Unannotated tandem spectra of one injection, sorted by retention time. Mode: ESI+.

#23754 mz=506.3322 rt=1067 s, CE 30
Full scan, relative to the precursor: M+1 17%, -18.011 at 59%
peaks <- data.frame(mz_array = c(59.060, 79.147, 88.112, 113.645),
  intensity_array = c(29, 17, 100, 17))

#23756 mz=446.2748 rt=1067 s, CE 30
peaks <- data.frame(mz_array = c(88.112, 102.128, 272.141, 311.162),
  intensity_array = c(100, 33, 15, 13))

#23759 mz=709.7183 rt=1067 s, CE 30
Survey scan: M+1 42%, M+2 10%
peaks <- data.frame(mz_array = c(102.127, 329.689, 495.268, 496.272, 552.333, 608.396),
  intensity_array = c(100, 14, 21, 34, 33, 17))

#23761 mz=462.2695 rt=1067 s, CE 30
peaks <- data.frame(mz_array = c(88.112, 102.128, 106.918, 187.230),
  intensity_array = c(100, 35, 22, 23))

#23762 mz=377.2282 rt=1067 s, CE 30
peaks <- data.frame(mz_array = c(59.060, 79.869, 88.112, 141.092),
  intensity_array = c(100, 29, 30, 40))

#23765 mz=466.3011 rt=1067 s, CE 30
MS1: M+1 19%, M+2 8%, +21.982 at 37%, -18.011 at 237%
peaks <- data.frame(mz_array = c(50.063, 88.112, 346.090, 366.336),
  intensity_array = c(66, 100, 61, 72))

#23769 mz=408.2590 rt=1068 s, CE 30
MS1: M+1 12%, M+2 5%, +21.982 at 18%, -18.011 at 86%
peaks <- data.frame(mz_array = c(50.963, 68.955, 88.112, 97.065, 195.123, 229.139),
  intensity_array = c(69, 61, 100, 90, 71, 67))

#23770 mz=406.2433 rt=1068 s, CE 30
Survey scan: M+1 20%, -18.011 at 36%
peaks <- data.frame(mz_array = c(50.881, 66.518, 88.112, 111.080, 272.830),
  intensity_array = c(38, 52, 100, 40, 41))

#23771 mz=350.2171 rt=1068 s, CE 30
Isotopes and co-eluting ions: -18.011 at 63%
peaks <- data.frame(mz_array = c(77.545, 79.068, 166.321, 279.546),
  intensity_array = c(73, 100, 80, 77))

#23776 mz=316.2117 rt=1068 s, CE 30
peaks <- data.frame(mz_array = c(85.066, 88.112, 169.084, 189.129, 316.208),
  intensity_array = c(87, 90, 100, 81, 97))

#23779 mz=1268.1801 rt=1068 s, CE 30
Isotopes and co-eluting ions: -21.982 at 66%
peaks <- data.frame(mz_array = c(137.911, 258.061, 630.581, 631.583, 660.590, 661.596),
  intensity_array = c(25, 24, 80, 96, 100, 98))

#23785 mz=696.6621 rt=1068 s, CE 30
peaks <- data.frame(mz_array = c(88.112, 89.116, 142.037, 346.803),
  intensity_array = c(100, 14, 13, 13))

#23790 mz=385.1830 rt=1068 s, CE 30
peaks <- data.frame(mz_array = c(88.112, 97.065, 102.127, 109.064, 164.152, 171.222, 324.777),
  intensity_array = c(100, 81, 49, 87, 40, 41, 44))

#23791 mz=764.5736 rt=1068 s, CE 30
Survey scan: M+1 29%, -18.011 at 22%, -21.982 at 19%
peaks <- data.frame(mz_array = c(98.303, 102.127, 388.130),
  intensity_array = c(6, 100, 7))

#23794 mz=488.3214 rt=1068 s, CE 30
peaks <- data.frame(mz_array = c(59.060, 88.112, 106.264, 130.814, 132.502, 368.324),
  intensity_array = c(36, 100, 22, 25, 24, 23))

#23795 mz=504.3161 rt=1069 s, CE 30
peaks <- data.frame(mz_array = c(59.060, 88.112, 99.950, 116.148),
  intensity_array = c(32, 100, 28, 28))

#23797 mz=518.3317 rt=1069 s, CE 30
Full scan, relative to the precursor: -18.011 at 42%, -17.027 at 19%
peaks <- data.frame(mz_array = c(59.060, 88.112, 102.128, 283.292, 483.986),
  intensity_array = c(34, 100, 48, 30, 32))

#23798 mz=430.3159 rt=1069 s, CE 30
peaks <- data.frame(mz_array = c(59.060, 79.372, 88.112, 94.902, 98.607, 174.285),
  intensity_array = c(21, 15, 100, 14, 16, 14))

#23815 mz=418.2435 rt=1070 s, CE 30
peaks <- data.frame(mz_array = c(88.112, 102.128, 157.817),
  intensity_array = c(100, 30, 22))

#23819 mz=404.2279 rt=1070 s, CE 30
peaks <- data.frame(mz_array = c(57.247, 86.250, 88.112, 137.624, 181.830, 328.110),
  intensity_array = c(23, 26, 100, 21, 25, 23))

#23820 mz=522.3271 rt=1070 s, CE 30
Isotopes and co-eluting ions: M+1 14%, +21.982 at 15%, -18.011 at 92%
peaks <- data.frame(mz_array = c(80.404, 88.112, 108.136, 110.939, 175.268),
  intensity_array = c(27, 100, 27, 25, 29))

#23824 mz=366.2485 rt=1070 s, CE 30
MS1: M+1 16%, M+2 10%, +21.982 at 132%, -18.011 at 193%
peaks <- data.frame(mz_array = c(54.468, 114.910, 134.442, 173.781, 340.524),
  intensity_array = c(97, 100, 89, 99, 85))

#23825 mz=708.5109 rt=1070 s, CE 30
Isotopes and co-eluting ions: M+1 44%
peaks <- data.frame(mz_array = c(306.834, 495.267, 496.272, 520.438, 551.328, 552.333, 576.296, 607.388, 663.453),
  intensity_array = c(13, 100, 17, 12, 94, 18, 12, 68, 32))

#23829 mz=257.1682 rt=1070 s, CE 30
peaks <- data.frame(mz_array = c(85.104, 86.864, 105.873, 150.899, 257.168),
  intensity_array = c(19, 17, 17, 16, 100))

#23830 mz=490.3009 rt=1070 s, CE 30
peaks <- data.frame(mz_array = c(59.060, 61.190, 85.244, 86.671, 88.112, 94.424, 102.127),
  intensity_array = c(28, 21, 25, 21, 100, 24, 32))

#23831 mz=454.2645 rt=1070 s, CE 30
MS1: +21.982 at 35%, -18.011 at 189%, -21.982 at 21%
peaks <- data.frame(mz_array = c(69.634, 88.112, 125.101, 125.577, 133.195, 138.988),
  intensity_array = c(66, 100, 49, 49, 48, 49))

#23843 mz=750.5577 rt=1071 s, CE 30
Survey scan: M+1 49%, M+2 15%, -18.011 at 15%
peaks <- data.frame(mz_array = c(88.112, 91.294, 136.742, 148.150, 557.250),
  intensity_array = c(100, 3, 3, 3, 3))

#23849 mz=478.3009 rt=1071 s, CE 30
peaks <- data.frame(mz_array = c(56.833, 58.544, 59.060, 88.112, 175.366, 243.218, 254.602),
  intensity_array = c(2, 2, 3, 100, 2, 2, 3))

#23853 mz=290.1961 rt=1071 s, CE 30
peaks <- data.frame(mz_array = c(127.098, 169.086, 227.128),
  intensity_array = c(47, 100, 63))

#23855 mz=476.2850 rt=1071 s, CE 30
peaks <- data.frame(mz_array = c(51.024, 59.060, 88.112, 102.128, 321.956, 364.774, 403.045),
  intensity_array = c(26, 49, 100, 39, 31, 28, 36))

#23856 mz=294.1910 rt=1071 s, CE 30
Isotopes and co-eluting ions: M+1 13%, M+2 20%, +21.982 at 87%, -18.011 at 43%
peaks <- data.frame(mz_array = c(50.632, 57.244, 83.845, 96.737, 123.979, 217.330),
  intensity_array = c(87, 94, 91, 80, 100, 95))

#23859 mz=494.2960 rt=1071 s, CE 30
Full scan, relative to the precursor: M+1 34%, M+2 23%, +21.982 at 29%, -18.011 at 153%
peaks <- data.frame(mz_array = c(53.667, 63.973, 88.112, 102.128, 166.219, 225.428),
  intensity_array = c(49, 69, 100, 87, 68, 60))

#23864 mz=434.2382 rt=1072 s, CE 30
peaks <- data.frame(mz_array = c(57.581, 74.097, 88.112, 114.936),
  intensity_array = c(16, 37, 100, 17))

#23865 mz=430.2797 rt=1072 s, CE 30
peaks <- data.frame(mz_array = c(88.112, 97.064, 128.950, 161.976),
  intensity_array = c(100, 23, 21, 24))

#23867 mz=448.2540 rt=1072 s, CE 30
peaks <- data.frame(mz_array = c(59.060, 88.112, 97.065, 273.965),
  intensity_array = c(12, 100, 12, 10))

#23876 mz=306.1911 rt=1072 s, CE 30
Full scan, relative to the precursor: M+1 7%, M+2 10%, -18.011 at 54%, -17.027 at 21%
peaks <- data.frame(mz_array = c(82.983, 106.933, 201.375),
  intensity_array = c(93, 82, 100))

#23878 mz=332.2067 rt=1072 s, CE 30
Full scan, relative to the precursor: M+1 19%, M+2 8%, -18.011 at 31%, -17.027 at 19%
peaks <- data.frame(mz_array = c(55.699, 58.126, 86.500, 88.112),
  intensity_array = c(40, 43, 46, 100))

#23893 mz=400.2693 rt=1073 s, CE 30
peaks <- data.frame(mz_array = c(57.221, 88.112, 95.796, 107.342, 115.109, 116.344, 158.022, 330.446),
  intensity_array = c(21, 100, 24, 23, 23, 27, 28, 26))

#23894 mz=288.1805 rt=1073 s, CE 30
peaks <- data.frame(mz_array = c(88.075, 106.086, 227.201, 269.204),
  intensity_array = c(41, 100, 32, 10))

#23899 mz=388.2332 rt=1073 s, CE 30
peaks <- data.frame(mz_array = c(59.060, 74.096, 88.112, 102.128),
  intensity_array = c(10, 12, 100, 12))

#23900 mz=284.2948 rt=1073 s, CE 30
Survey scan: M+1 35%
peaks <- data.frame(mz_array = c(54.250, 67.703, 78.110, 84.795, 93.929, 142.447, 284.295),
  intensity_array = c(19, 19, 19, 20, 21, 19, 100))

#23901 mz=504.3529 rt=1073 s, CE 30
peaks <- data.frame(mz_array = c(88.112, 102.127, 343.844, 497.008),
  intensity_array = c(100, 38, 27, 24))

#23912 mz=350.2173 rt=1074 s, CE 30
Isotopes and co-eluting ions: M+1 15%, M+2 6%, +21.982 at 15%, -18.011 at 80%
peaks <- data.frame(mz_array = c(53.346, 54.271, 56.797, 63.805, 74.326, 124.164, 307.160),
  intensity_array = c(83, 83, 90, 100, 82, 80, 89))

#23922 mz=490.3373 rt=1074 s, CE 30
peaks <- data.frame(mz_array = c(59.061, 88.112, 102.128, 232.734),
  intensity_array = c(25, 100, 22, 15))

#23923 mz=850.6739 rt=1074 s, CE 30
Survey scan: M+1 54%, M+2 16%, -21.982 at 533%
peaks <- data.frame(mz_array = c(94.520, 131.993, 184.073, 850.673),
  intensity_array = c(6, 1, 2, 100))

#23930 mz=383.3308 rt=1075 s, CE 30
peaks <- data.frame(mz_array = c(58.039, 59.038, 81.002, 83.027, 88.112, 95.085, 148.991, 383.331),
  intensity_array = c(18, 18, 17, 20, 31, 20, 17, 100))

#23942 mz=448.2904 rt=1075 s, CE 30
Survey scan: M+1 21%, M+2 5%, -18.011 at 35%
peaks <- data.frame(mz_array = c(88.112, 102.128, 119.915, 366.121),
  intensity_array = c(100, 12, 10, 11))

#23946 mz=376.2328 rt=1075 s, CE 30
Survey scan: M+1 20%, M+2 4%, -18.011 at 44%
peaks <- data.frame(mz_array = c(59.060, 88.112, 152.940, 323.719),
  intensity_array = c(42, 100, 25, 30))

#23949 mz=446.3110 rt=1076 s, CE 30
peaks <- data.frame(mz_array = c(59.060, 87.055, 88.112, 102.127),
  intensity_array = c(16, 14, 100, 42))

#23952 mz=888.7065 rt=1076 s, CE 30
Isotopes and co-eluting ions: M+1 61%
peaks <- data.frame(mz_array = c(115.834, 132.597, 163.955, 170.370),
  intensity_array = c(97, 97, 98, 100))

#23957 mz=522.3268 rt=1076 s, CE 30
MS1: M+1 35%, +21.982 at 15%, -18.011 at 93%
peaks <- data.frame(mz_array = c(87.580, 88.112, 102.127, 104.589, 456.624, 494.017),
  intensity_array = c(28, 100, 26, 27, 29, 26))

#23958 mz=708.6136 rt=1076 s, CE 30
peaks <- data.frame(mz_array = c(495.264, 496.275, 551.326, 552.338, 586.771, 607.388, 608.401, 663.453),
  intensity_array = c(95, 28, 100, 30, 15, 69, 18, 30))

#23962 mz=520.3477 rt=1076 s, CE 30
peaks <- data.frame(mz_array = c(55.818, 56.850, 59.679, 88.112, 102.128, 118.496, 162.709, 305.815),
  intensity_array = c(27, 30, 29, 100, 47, 33, 27, 24))

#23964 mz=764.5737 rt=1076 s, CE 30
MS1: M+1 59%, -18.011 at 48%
peaks <- data.frame(mz_array = c(102.128, 127.860, 163.995, 173.993, 519.118, 637.852, 754.586),
  intensity_array = c(100, 6, 6, 6, 7, 6, 7))

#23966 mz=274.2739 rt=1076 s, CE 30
peaks <- data.frame(mz_array = c(52.528, 59.734, 75.187, 148.694, 169.124, 188.568, 198.701, 265.948, 274.273),
  intensity_array = c(13, 13, 14, 13, 13, 14, 16, 14, 100))

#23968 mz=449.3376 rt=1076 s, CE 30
peaks <- data.frame(mz_array = c(59.060, 88.112, 120.088, 279.164),
  intensity_array = c(100, 65, 15, 23))

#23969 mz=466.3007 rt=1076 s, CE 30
peaks <- data.frame(mz_array = c(52.436, 58.281, 88.112, 89.781, 127.380, 164.404, 202.273),
  intensity_array = c(81, 100, 98, 98, 73, 76, 87))

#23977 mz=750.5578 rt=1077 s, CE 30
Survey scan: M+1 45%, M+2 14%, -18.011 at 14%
peaks <- data.frame(mz_array = c(88.112, 359.491),
  intensity_array = c(100, 3))

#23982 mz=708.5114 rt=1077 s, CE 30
peaks <- data.frame(mz_array = c(126.946, 150.995, 438.527, 495.268, 551.327, 607.391, 663.457, 675.079),
  intensity_array = c(12, 10, 13, 66, 100, 59, 24, 12))

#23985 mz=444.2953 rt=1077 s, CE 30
peaks <- data.frame(mz_array = c(57.416, 59.060, 63.679, 88.112, 117.580, 356.550),
  intensity_array = c(27, 52, 24, 100, 27, 24))

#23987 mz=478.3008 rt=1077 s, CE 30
peaks <- data.frame(mz_array = c(54.274, 59.060, 88.112, 236.661),
  intensity_array = c(2, 5, 100, 2))

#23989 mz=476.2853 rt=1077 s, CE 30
peaks <- data.frame(mz_array = c(59.060, 71.999, 88.112, 102.128),
  intensity_array = c(36, 25, 100, 38))

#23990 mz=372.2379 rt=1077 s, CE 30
peaks <- data.frame(mz_array = c(74.913, 88.112, 150.464, 273.377, 318.223),
  intensity_array = c(22, 100, 27, 20, 21))

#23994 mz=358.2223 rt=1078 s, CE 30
peaks <- data.frame(mz_array = c(59.061, 88.112, 102.128, 160.897),
  intensity_array = c(25, 100, 33, 29))

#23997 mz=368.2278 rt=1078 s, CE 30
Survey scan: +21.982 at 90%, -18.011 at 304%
peaks <- data.frame(mz_array = c(180.998, 267.002, 278.717, 301.849),
  intensity_array = c(93, 100, 79, 93))

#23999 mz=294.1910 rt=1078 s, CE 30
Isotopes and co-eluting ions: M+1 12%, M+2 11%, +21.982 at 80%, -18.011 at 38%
peaks <- data.frame(mz_array = c(92.086, 137.940, 243.073, 287.223),
  intensity_array = c(100, 86, 88, 79))

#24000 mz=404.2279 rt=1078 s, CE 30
peaks <- data.frame(mz_array = c(88.112, 121.102, 385.934),
  intensity_array = c(100, 17, 19))

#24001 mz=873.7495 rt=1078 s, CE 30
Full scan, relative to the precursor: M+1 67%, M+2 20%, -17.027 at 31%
peaks <- data.frame(mz_array = c(184.075, 227.163, 505.811),
  intensity_array = c(79, 72, 100))

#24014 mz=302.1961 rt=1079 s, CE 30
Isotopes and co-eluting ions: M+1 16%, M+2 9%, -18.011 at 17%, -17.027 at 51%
peaks <- data.frame(mz_array = c(53.567),
  intensity_array = c(100))

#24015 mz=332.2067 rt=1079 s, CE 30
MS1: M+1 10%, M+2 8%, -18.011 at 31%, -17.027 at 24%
peaks <- data.frame(mz_array = c(55.196, 77.979, 88.112, 97.063, 118.434, 327.511),
  intensity_array = c(46, 47, 100, 48, 38, 51))

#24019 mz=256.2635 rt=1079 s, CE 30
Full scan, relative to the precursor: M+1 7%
peaks <- data.frame(mz_array = c(107.076, 149.950, 168.892, 194.010, 227.183, 256.263),
  intensity_array = c(9, 10, 10, 21, 11, 100))

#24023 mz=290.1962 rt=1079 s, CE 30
peaks <- data.frame(mz_array = c(71.293, 80.405, 82.418, 111.080, 136.451, 169.086, 226.723),
  intensity_array = c(30, 30, 29, 31, 30, 100, 35))

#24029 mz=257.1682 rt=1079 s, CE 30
peaks <- data.frame(mz_array = c(151.885, 175.090, 200.888, 257.168),
  intensity_array = c(16, 25, 16, 100))

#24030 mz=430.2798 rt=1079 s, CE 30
peaks <- data.frame(mz_array = c(88.112, 99.600, 132.911, 185.302, 193.404, 216.314, 241.580),
  intensity_array = c(100, 20, 19, 18, 19, 19, 20))

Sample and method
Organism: Caenorhabditis elegans
Mass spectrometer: Thermo Orbitrap ID-X Tribrid
Sample: medium: NGM plates with OP50, 51 mM NaCl; genotype: osm-8(dr170) mutant; method: positive mode lipidomics, C18; time: day 1 adult; material: whole worms (day 1 adults); sample source: C.Elegans tissue
Data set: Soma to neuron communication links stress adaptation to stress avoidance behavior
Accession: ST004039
